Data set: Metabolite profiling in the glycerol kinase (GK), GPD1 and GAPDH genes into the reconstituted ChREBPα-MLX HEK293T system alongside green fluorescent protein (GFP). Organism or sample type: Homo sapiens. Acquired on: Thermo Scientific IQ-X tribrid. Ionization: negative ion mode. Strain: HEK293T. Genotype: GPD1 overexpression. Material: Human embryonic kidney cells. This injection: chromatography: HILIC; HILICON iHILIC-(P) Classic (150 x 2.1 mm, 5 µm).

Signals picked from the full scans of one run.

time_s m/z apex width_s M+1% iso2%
98 134.894 2.3e5 7 - -
98 175.097 2.2e5 9 - -
99 171.102 1.0e6 9 8 -
99 571.288 3.8e5 7 29 -
101 199.097 4.5e5 9 9 -
101 241.144 3.2e5 12 14 -
101 331.142 2.8e5 7 31 -
102 201.077 8.8e5 7 9 -
102 187.134 4.3e5 10 8 -
102 259.118 2.5e5 19 11 -
102 846.586 2.4e5 9 47 18
102 183.102 2.3e5 12 - -
103 115.076 2.5e6 9 11 -
103 131.071 2.2e6 7 6 -
103 820.570 5.0e5 9 47 13
103 227.092 4.1e5 18 11 -
103 818.555 3.1e5 9 48 -
103 187.097 3.0e5 13 10 -
105 202.108 1.2e7 6 10 1
105 236.093 6.6e6 6 13 1
105 792.539 6.7e5 9 44 14
105 165.056 3.1e5 9 10 -
105 205.108 2.4e5 7 - -
106 115.040 2.5e7 7 6 1
106 157.050 1.2e6 7 6 -
106 157.087 5.5e5 13 8 -
106 195.033 4.4e5 7 - -
106 135.045 3.8e5 7 - -
106 231.124 2.6e5 7 12 -
108 127.076 6.5e5 7 7 -
108 211.028 2.6e5 6 - -
109 353.048 1.0e7 6 21 4
109 173.118 1.5e6 9 10 -
109 199.061 4.1e5 9 9 -
109 271.118 3.1e5 7 12 -
109 169.087 3.1e5 12 10 -
109 227.129 2.5e5 7 14 -
111 159.066 1.4e6 7 8 -
111 245.103 6.6e5 13 13 -
111 139.076 4.3e5 6 8 -
111 371.059 3.7e5 6 20 -
111 171.066 2.6e5 10 9 -
112 97.066 2.5e6 6 6 -
112 173.045 1.4e6 7 6 -
112 101.024 1.2e6 7 - -
114 87.009 2.8e6 9 3 -
114 220.065 2.4e6 7 7 4
114 478.294 6.4e5 7 23 -
114 125.061 4.3e5 13 7 -
114 169.051 4.0e5 7 8 -
114 192.066 3.8e5 6 - -
114 436.283 3.1e5 6 26 -
114 114.020 2.9e5 7 - -
115 241.119 4.1e5 6 11 -
117 190.054 1.7e7 6 8 5
117 188.093 6.9e6 6 8 1
117 117.056 6.3e6 6 5 1
117 101.061 1.7e6 9 5 -
117 142.051 1.1e6 6 6 -
117 148.044 1.1e6 6 5 3
117 143.071 9.8e5 7 7 -
117 194.013 8.4e5 12 5 4
117 89.024 6.9e5 49 - -
117 203.092 6.1e5 9 11 -
117 452.278 5.0e5 6 23 -
117 213.077 4.7e5 7 10 -
117 231.087 3.2e5 10 12 -
117 76.970 2.4e5 74 - -
118 121.029 8.4e6 7 8 -
120 209.045 5.3e5 6 9 -
120 159.103 3.9e5 9 8 -
121 178.051 9.1e5 6 10 -
121 584.356 2.5e5 6 30 -
121 158.082 2.2e5 7 - -
123 582.341 9.2e5 6 31 -
123 172.061 4.5e5 8 6 -
123 435.251 4.3e5 8 24 -
123 175.061 3.6e5 11 7 -
123 128.072 3.3e5 8 - -
123 147.066 2.3e5 12 - -
126 556.325 1.1e6 6 29 6
126 409.236 5.6e5 6 20 -
126 188.056 3.7e5 11 7 -
126 146.028 3.1e5 8 - -
126 174.023 2.4e5 12 6 -
126 235.119 2.3e5 9 10 -
127 129.056 2.1e6 12 6 -
127 145.051 1.5e6 6 6 -
127 94.981 8.7e5 49 - -
127 176.039 5.9e5 8 6 4
127 217.108 5.7e5 6 9 -
127 127.040 4.7e5 6 6 3
127 542.346 2.9e5 6 29 -
127 554.309 2.8e5 6 28 -
127 185.082 2.5e5 8 - -
127 128.035 2.4e5 18 6 -
129 87.045 1.2e6 6 4 -
129 136.991 6.8e5 8 3 4
129 275.104 3.2e5 6 - -
129 143.035 2.8e5 8 - -
132 192.034 2.9e6 5 6 -
132 103.040 1.9e6 5 - -
132 178.027 8.0e5 6 - -
132 357.062 6.5e5 6 - -
132 191.083 5.0e5 5 - -
132 100.023 2.5e5 5 - -
132 158.046 2.5e5 5 - -
132 145.087 2.3e5 9 - -
133 115.040 1.9e6 6 5 -
133 114.056 8.0e5 6 5 -
133 143.071 2.7e5 6 7 -
136 252.088 3.7e5 6 10 -
138 89.024 6.3e5 25 - -
141 94.980 9.0e5 34 - -
144 110.976 5.3e5 13 - -
146 87.009 3.6e6 23 - -
149 103.040 8.4e5 14 - -
149 134.047 3.9e5 24 5 -
151 121.041 3.8e5 11 6 -
152 145.050 3.6e5 6 5 -
155 87.009 3.7e6 11 4 1
158 115.040 8.6e5 13 - -
158 133.050 3.5e5 23 6 -
162 129.019 5.1e6 8 6 1
162 85.029 1.3e6 8 4 -
163 88.040 3.4e5 8 - -
168 166.018 1.1e6 14 4 4
168 130.051 1.1e6 14 5 -
168 160.061 9.2e5 16 6 1
168 88.040 6.7e5 8 3 -
168 115.004 3.8e5 8 4 -
168 252.087 2.7e5 22 11 -
169 218.103 5.6e6 15 10 1
171 168.066 1.6e6 9 8 -
171 190.018 2.6e5 17 - -
172 94.980 6.9e5 12 - -
172 88.040 6.1e5 8 4 -
172 126.905 5.6e5 6 - -
172 281.099 4.4e5 11 10 2
172 173.045 2.6e5 14 7 -
174 190.072 1.1e6 12 7 1
175 126.905 5.7e5 6 - -
179 90.028 3.7e5 8 - -
189 89.024 2.3e7 6 0 -
192 89.024 2.5e7 6 0 -
194 90.028 1.1e6 16 - -
203 89.024 2.7e7 6 - -
208 89.024 3.3e7 6 - -
213 90.028 1.8e6 18 - -
217 187.042 7.3e6 49 7 1
217 90.028 3.0e6 17 1 -
217 186.045 1.8e6 49 - -
217 87.009 3.8e5 29 - -
219 89.024 4.6e7 6 0 1
219 181.050 2.9e5 41 12 -
220 90.028 2.1e6 7 2 -
223 89.022 4.1e5 17 - -
226 89.024 7.1e7 23 0 -
229 221.012 1.1e6 28 - -
229 293.033 3.4e5 10 7 -
230 103.040 2.3e6 4 4 -
230 160.061 1.0e6 6 7 -
230 73.029 3.5e5 6 - -
232 94.980 4.2e5 9 - -
232 199.037 3.7e5 6 - -
232 152.002 2.5e5 6 - -
233 119.035 4.3e5 7 4 -
235 146.046 5.1e6 6 6 1
235 102.056 2.7e5 7 5 -
238 326.124 3.2e5 9 16 2
241 112.052 4.0e5 12 4 -
241 91.040 2.4e5 9 4 -
244 124.991 1.4e6 8 2 4
249 237.091 6.7e6 13 8 4
249 475.190 4.2e5 9 18 9
253 128.035 7.7e7 9 0 1
253 129.039 4.6e6 9 2 -
253 94.981 1.0e6 57 - -
253 144.030 5.4e5 9 6 -
253 126.020 4.5e5 9 4 17
253 76.970 3.0e5 7 - -
253 82.030 2.9e5 6 - -
253 112.986 2.8e5 6 - -
253 257.078 2.6e5 6 11 -
254 90.028 5.9e5 20 5 -
254 176.056 2.8e5 7 8 -
257 89.024 6.6e6 4 0 -
259 322.114 2.7e5 8 13 -
262 217.083 3.3e6 10 8 1
262 455.181 6.0e5 10 17 3
265 146.046 1.1e7 10 5 1
265 116.035 7.0e5 10 4 -
265 98.025 2.7e5 12 4 -
265 104.035 2.3e5 9 3 -
266 74.025 6.7e5 10 2 -
271 164.072 1.3e7 9 10 -
271 89.024 6.2e6 18 - -
271 147.045 8.0e5 9 - -
272 80.917 7.3e5 12 - -
272 78.919 6.4e5 12 - -
272 187.072 4.4e5 7 8 10
281 203.067 2.5e5 14 8 1
297 94.981 5.4e5 6 - -
301 130.087 1.4e7 11 0 -
301 131.091 9.5e5 11 2 -
301 121.051 3.3e5 9 4 -
303 89.025 3.5e6 6 - -
303 151.026 1.9e6 12 5 -
303 116.036 3.4e5 6 5 -
307 94.981 4.7e5 6 - -
309 146.046 5.8e6 12 - -
310 74.025 2.7e5 6 - -
315 192.033 6.6e5 18 6 4
315 139.051 2.9e5 12 7 -
316 130.087 1.0e7 11 0 -
316 131.091 7.0e5 11 2 -
323 130.087 4.6e6 6 - -
324 148.044 1.8e6 14 5 4
324 229.048 2.5e5 17 8 34
327 187.072 3.3e6 11 7 1
327 256.059 8.0e5 21 9 32
327 185.057 6.5e5 11 7 5
333 89.025 5.3e6 6 0 1
333 96.970 1.6e6 6 2 73
335 243.062 1.9e6 7 9 2
335 173.057 1.8e6 7 6 1
335 203.082 1.4e6 9 11 -
335 210.931 5.3e5 47 - -
335 310.096 3.3e5 9 11 -
335 239.044 2.4e5 9 9 32
335 278.055 2.4e5 7 10 34
336 203.067 5.1e6 11 7 1
336 96.970 3.2e6 8 1 36
336 208.934 1.3e6 49 - -
336 186.113 8.6e5 15 9 -
336 230.103 6.3e5 21 10 1
336 218.103 4.2e5 8 9 -
336 157.025 3.7e5 20 8 -
336 108.902 2.7e5 23 - -
336 92.928 2.6e5 23 - -
336 135.030 2.5e5 14 6 3
336 87.009 2.4e5 9 - -
336 217.083 2.4e5 6 - -
336 113.036 2.3e5 14 4 -
341 278.124 2.3e5 11 12 -
341 269.054 2.3e5 8 8 32
345 155.046 5.2e5 11 6 -
348 256.094 5.4e5 9 11 -
350 146.082 3.9e5 9 6 -
353 187.038 2.4e6 11 5 34
353 255.035 6.4e5 14 3 3
355 192.033 1.4e6 11 6 4
356 233.078 1.0e6 8 9 1
356 274.104 3.1e5 6 9 -
356 333.012 2.3e5 14 13 4
358 116.072 2.1e6 6 9 1
358 152.996 1.5e6 9 3 1
359 173.057 9.5e5 9 6 -
361 116.072 3.6e6 9 5 -
361 392.167 4.5e5 11 16 3
364 114.056 2.3e6 5 - -
364 180.033 5.5e5 9 5 4
365 236.060 3.2e5 9 9 4
367 90.028 5.4e5 6 - -
367 129.056 3.7e5 15 7 -
368 114.056 2.3e7 7 0 -
368 115.059 1.2e6 7 2 -
368 105.019 5.6e5 7 3 -
368 142.051 4.8e5 13 6 -
368 134.895 4.0e5 15 - -
368 217.071 3.0e5 9 10 -
368 187.097 2.8e5 7 - -
368 293.068 2.3e5 9 9 -
370 360.087 5.8e5 7 15 4
370 87.009 5.0e5 15 4 -
370 101.024 4.6e5 7 5 -
370 89.027 3.5e5 15 - -
370 132.868 3.2e5 16 - -
371 96.970 5.4e6 12 - -
371 367.105 2.3e6 9 14 3
371 366.109 6.0e5 9 - -
373 161.045 8.0e5 10 6 -
373 143.035 6.0e5 13 8 -
373 113.024 5.5e5 13 6 -
373 102.020 5.3e5 18 - -
373 71.014 3.5e5 10 - -
373 131.035 3.1e5 13 7 -
374 215.032 4.8e7 12 6 35
374 89.024 1.8e7 15 0 1
374 179.056 6.2e6 10 6 1
374 157.037 2.2e6 7 4 2
374 149.045 1.3e6 7 6 -
374 245.043 5.9e5 7 8 33
374 90.028 5.3e5 12 3 -
374 154.087 4.7e5 13 - -
374 119.035 4.3e5 12 6 -
374 108.902 3.3e5 13 - -
374 256.059 2.7e5 10 11 -
374 317.099 2.4e5 7 - -
374 110.899 2.3e5 14 - -
374 92.928 2.3e5 7 - -
375 128.035 6.1e6 14 6 -
375 96.970 5.9e6 6 1 38
375 112.986 1.3e6 17 - -
375 146.046 3.7e5 28 5 -
375 283.030 3.5e5 7 6 -
375 134.865 2.3e5 16 - -
375 125.001 2.3e5 14 - -
377 208.934 5.9e5 9 - -
377 210.931 2.2e5 9 - -
378 89.024 1.2e7 6 0 -
378 172.098 4.9e5 9 9 -
378 216.087 3.1e5 9 9 -
380 128.035 1.8e6 8 - -
381 135.030 1.1e7 9 4 1
381 98.967 1.3e6 6 - -
381 75.009 7.4e5 9 - -
381 117.019 4.3e5 19 - -
389 348.087 5.9e5 6 13 -
391 245.043 2.5e7 6 7 -
391 89.024 1.3e7 16 0 -
391 96.970 5.5e6 6 1 40
391 167.021 4.4e6 5 - -
391 165.040 3.5e6 6 4 1
391 378.097 2.5e6 4 13 4
391 211.001 2.1e6 5 6 -
391 316.097 1.6e6 5 13 -
391 149.045 1.5e6 5 - -
391 168.078 9.7e5 6 - -
391 146.082 7.6e5 7 7 -
391 196.074 6.7e5 6 7 30
391 190.072 4.5e5 6 9 14
391 90.028 4.2e5 21 - -
391 216.043 3.9e5 5 - -
391 87.009 3.6e5 18 - -
391 179.056 3.3e5 6 6 -
391 252.054 3.3e5 6 - -
391 140.072 2.8e5 6 - -
391 144.030 2.2e5 6 - -
392 217.048 6.4e6 6 6 34
392 180.066 5.5e6 6 - -
392 305.045 8.6e5 7 10 4
392 94.980 4.0e5 6 - -
392 203.056 3.0e5 6 - -
392 139.984 2.5e5 7 - -
392 134.895 2.3e5 13 - -
393 371.136 1.2e6 6 15 3
393 370.140 3.0e5 4 - -
395 101.024 2.9e5 12 - -
396 195.051 8.7e6 7 6 1
396 181.071 3.3e6 9 6 2
396 114.056 2.2e6 21 5 -
396 385.116 1.4e6 7 14 3
396 384.119 3.3e5 7 - -
398 94.980 8.0e5 6 - -
398 176.056 7.5e5 7 6 -
398 399.095 3.3e5 6 13 -
398 116.072 3.1e5 23 - -
398 130.051 3.0e5 7 6 -
398 250.093 2.5e5 6 9 -
398 158.046 2.3e5 7 6 -
399 280.104 1.2e6 7 10 -
399 160.061 5.2e5 7 6 -
399 211.001 2.2e5 6 - -
401 308.098 2.7e6 8 12 2
401 165.019 1.5e6 8 8 -
401 94.980 8.6e5 27 - -
401 121.029 5.0e5 8 6 -
401 347.103 4.1e5 8 13 4
401 205.071 2.6e5 14 - -
402 102.056 3.4e5 8 4 -
407 96.970 4.6e5 6 - -
409 231.098 2.4e5 8 10 -
409 293.081 2.2e5 8 10 4
410 195.051 2.5e6 6 6 1
410 215.033 1.7e6 8 6 34
412 383.100 4.9e5 6 15 -
416 124.007 2.5e7 9 0 5
416 118.051 4.6e6 4 - -
416 249.022 2.4e6 7 3 9
416 499.051 1.2e6 6 11 18
416 79.957 8.1e5 7 - -
416 125.011 5.1e5 7 - -
416 624.066 4.8e5 6 15 25
416 749.080 4.3e5 6 20 29
418 271.004 2.9e5 7 - -
418 217.048 2.7e5 6 - -
418 135.030 2.2e5 6 - -
421 118.051 1.5e7 9 5 1
421 74.025 1.4e6 10 2 -
422 195.051 3.1e6 7 6 1
422 298.114 7.9e5 9 9 3
422 383.100 6.0e5 7 12 3
422 94.981 5.9e5 6 - -
424 231.098 5.4e5 8 10 -
424 173.045 3.1e5 7 7 -
425 114.056 8.3e5 8 - -
428 215.033 3.4e6 20 7 34
430 367.105 9.7e5 14 14 3
430 113.024 6.2e5 12 5 -
